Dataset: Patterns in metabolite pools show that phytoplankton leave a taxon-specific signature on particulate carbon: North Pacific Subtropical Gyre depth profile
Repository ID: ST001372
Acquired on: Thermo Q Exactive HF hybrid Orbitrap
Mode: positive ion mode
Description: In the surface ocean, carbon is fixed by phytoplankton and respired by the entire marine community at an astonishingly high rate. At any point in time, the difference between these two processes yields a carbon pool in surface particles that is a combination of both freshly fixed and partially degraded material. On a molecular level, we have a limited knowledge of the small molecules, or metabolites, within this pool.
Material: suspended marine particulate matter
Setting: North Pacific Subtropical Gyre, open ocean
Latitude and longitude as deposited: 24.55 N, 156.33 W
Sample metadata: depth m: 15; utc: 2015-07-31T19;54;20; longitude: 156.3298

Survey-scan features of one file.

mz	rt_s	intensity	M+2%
136.062	110	1.5e6	-
123.056	110	1.1e6	-
111.044	110	8.5e5	-
205.097	116	5.7e6	-
188.071	116	3.9e6	-
127.039	118	1.2e6	-
231.116	121	8.8e5	-
127.039	122	5.9e6	-
195.123	122	1.6e6	-
111.044	122	1.4e6	-
109.029	122	8.7e5	-
123.056	122	8.7e5	-
95.050	125	3.5e6	-
333.152	126	9.6e5	-
298.097	128	9.0e5	4
127.039	130	3.0e6	-
227.175	132	4.5e6	-
127.039	141	1.8e6	-
148.106	142	1.9e7	1
165.133	142	5.1e6	-
149.109	142	1.9e6	-
147.100	142	1.4e6	-
127.039	143	1.4e7	-
111.044	143	2.3e6	-
109.029	143	1.4e6	-
129.055	143	1.3e6	-
145.050	143	1.0e6	-
123.056	143	1.0e6	-
115.039	143	9.7e5	-
127.039	146	4.7e6	-
111.044	146	9.7e5	-
123.055	146	8.7e5	-
127.039	158	6.1e6	-
127.039	162	4.7e6	-
231.116	162	1.0e6	-
111.044	162	8.6e5	-
127.039	166	6.1e6	-
136.062	166	1.5e6	-
111.044	166	1.2e6	-
109.029	166	1.1e6	-
145.050	166	9.0e5	-
113.964	173	1.0e6	-
214.090	174	7.1e7	4
95.050	174	5.9e6	-
127.039	174	4.3e6	-
163.133	174	3.5e6	-
158.027	174	2.5e6	-
231.116	174	1.7e6	-
171.149	174	1.4e6	-
111.044	174	9.3e5	-
118.065	174	3.7e6	-
141.001	174	1.4e6	-
127.039	177	1.7e6	-
103.087	178	1.3e6	-
271.115	179	1.8e6	-
249.133	179	1.0e6	-
294.191	179	1.0e6	-
185.115	181	9.3e5	-
98.072	183	1.4e6	-
117.066	183	1.0e6	-
99.056	184	1.3e6	-
131.082	184	3.7e6	-
129.066	184	1.2e6	-
119.082	184	1.1e6	-
147.076	184	8.4e5	-
127.039	188	1.1e7	-
111.044	188	2.0e6	-
228.069	188	1.1e6	-
109.029	188	1.0e6	-
145.050	188	1.0e6	-
129.055	188	8.9e5	-
127.039	193	1.5e6	-
127.039	196	8.3e6	-
109.029	196	2.0e6	-
111.044	196	1.5e6	-
145.050	196	1.0e6	-
127.039	198	1.7e6	-
136.062	198	1.2e6	-
127.039	200	2.5e6	-
111.092	204	1.8e6	-
101.071	205	3.5e6	-
128.118	205	1.1e6	-
127.039	206	3.5e6	-
136.062	206	2.5e6	-
145.050	206	8.8e5	-
124.087	210	1.7e6	-
140.082	210	1.1e6	-
127.039	211	2.0e6	-
126.103	215	2.5e6	-
136.062	219	8.5e5	-
127.039	222	1.2e6	-
136.062	222	1.1e6	-
94.046	223	2.9e6	-
164.067	223	1.4e6	14
95.050	224	1.6e6	-
127.039	226	1.3e6	-
95.050	229	1.8e6	-
127.039	231	9.0e6	-
136.062	231	2.2e6	-
111.044	231	1.5e6	-
145.050	231	1.2e6	-
129.055	231	1.1e6	-
109.029	231	1.0e6	-
115.039	231	9.2e5	-
95.050	235	2.1e6	-
199.988	236	1.1e6	-
127.039	239	3.1e6	-
95.050	240	2.2e6	-
127.039	245	7.9e6	-
136.062	245	1.7e6	-
111.044	245	1.6e6	-
95.050	245	1.4e6	-
109.029	245	8.5e5	-
129.055	246	9.8e5	-
145.050	246	8.4e5	-
199.988	250	1.0e6	-
199.988	251	1.1e6	-
383.153	254	2.6e6	3
199.988	255	1.0e6	-
460.276	255	1.8e6	3
127.039	258	8.8e5	-
127.039	260	1.1e6	-
136.062	260	1.3e6	-
127.039	263	1.5e6	-
127.039	266	1.3e6	-
199.988	270	1.2e6	-
338.181	275	7.7e6	1
343.137	275	6.5e6	1
366.213	275	2.7e6	2
321.155	275	1.7e6	2
95.050	275	8.6e5	-
127.039	276	1.3e6	-
95.050	276	1.3e6	-
127.039	287	2.6e6	-
136.062	287	1.3e6	-
127.039	293	1.2e6	-
95.050	295	9.5e5	-
181.102	296	3.4e6	1
135.097	296	1.6e6	1
532.297	301	2.1e6	5
127.039	305	1.2e6	-
127.039	337	4.9e6	-
136.062	337	1.6e6	-
111.044	337	1.0e6	-
127.039	348	9.3e5	-
127.039	351	2.5e6	-
136.062	351	2.1e6	-
191.070	357	1.1e6	-
453.344	358	2.8e6	3
475.326	358	1.2e6	4
136.062	358	1.5e6	-
127.039	358	1.2e6	-
127.039	362	6.1e6	-
111.044	362	1.7e6	-
136.062	363	1.4e6	-
127.039	365	8.4e5	-
94.046	379	8.4e6	-
111.021	379	2.7e6	-
199.988	379	2.1e6	1
131.534	379	2.1e6	-
95.044	379	1.2e6	-
114.559	379	1.2e6	-
94.546	379	1.1e6	-
112.018	379	1.1e6	-
111.040	379	1.2e6	-
102.034	380	9.6e6	2
139.018	380	5.1e6	-
164.067	380	2.3e6	13
123.041	380	1.8e6	12
151.035	380	1.4e6	12
127.039	382	1.5e6	-
136.062	382	1.1e6	-
111.021	386	9.2e5	-
586.307	392	1.9e6	6
136.062	394	1.5e6	-
127.039	395	2.3e6	-
199.988	400	1.3e6	-
136.062	422	1.4e6	-
456.275	425	9.5e5	4
208.039	428	1.3e6	-
136.062	445	1.1e6	-
199.988	445	8.6e5	-
136.062	453	1.0e6	-
127.039	453	9.1e5	-
568.297	456	1.4e6	5
188.062	465	2.8e6	-
208.575	465	1.5e6	-
196.048	465	1.5e6	-
136.062	475	8.4e5	-
244.191	477	1.1e6	-
180.044	477	1.5e6	-
317.211	477	8.5e5	-
127.039	480	1.4e6	-
136.062	480	1.3e6	-
136.062	494	8.8e5	-
235.133	514	2.1e6	-
343.227	516	9.5e5	2
136.062	517	8.6e5	-
136.062	523	1.5e6	-
122.547	527	9.5e6	-
314.185	537	1.0e6	3
274.274	542	9.6e5	-
331.191	552	1.1e6	3
110.020	560	1.3e7	-
154.990	560	9.6e6	9
196.017	560	3.8e6	8
182.985	560	2.9e6	5
199.988	560	1.9e6	-
130.533	560	1.4e6	-
131.534	560	1.3e6	-
111.021	560	1.3e6	-
110.522	560	1.1e6	-
213.983	560	1.1e6	-
169.977	560	1.1e6	-
109.522	560	9.8e5	-
224.012	560	9.0e5	20
111.021	566	8.7e5	-
333.206	566	1.4e6	2
321.243	569	8.4e5	-
317.211	572	8.6e5	2
94.046	576	2.2e6	-
293.211	580	9.4e5	2
123.049	582	1.1e6	-
293.211	587	9.8e5	-
275.164	587	8.5e5	-
199.988	597	9.5e5	-
269.211	606	1.7e7	1
155.107	606	3.1e6	-
223.206	606	2.7e6	1
251.201	606	2.0e6	1
215.623	606	1.4e6	-
291.193	606	1.4e6	-
275.219	606	9.7e5	-
325.237	612	9.2e6	2
370.295	612	2.1e6	2
347.219	612	1.6e6	2
307.227	612	2.8e6	2
307.227	619	1.0e6	1
321.243	630	4.5e6	2
321.243	637	4.2e6	2
313.144	657	1.4e6	2
242.284	668	1.1e7	2
270.279	703	4.0e6	1
435.411	852	1.8e6	5
166.098	1079	2.1e6	-
126.103	1079	1.3e6	-
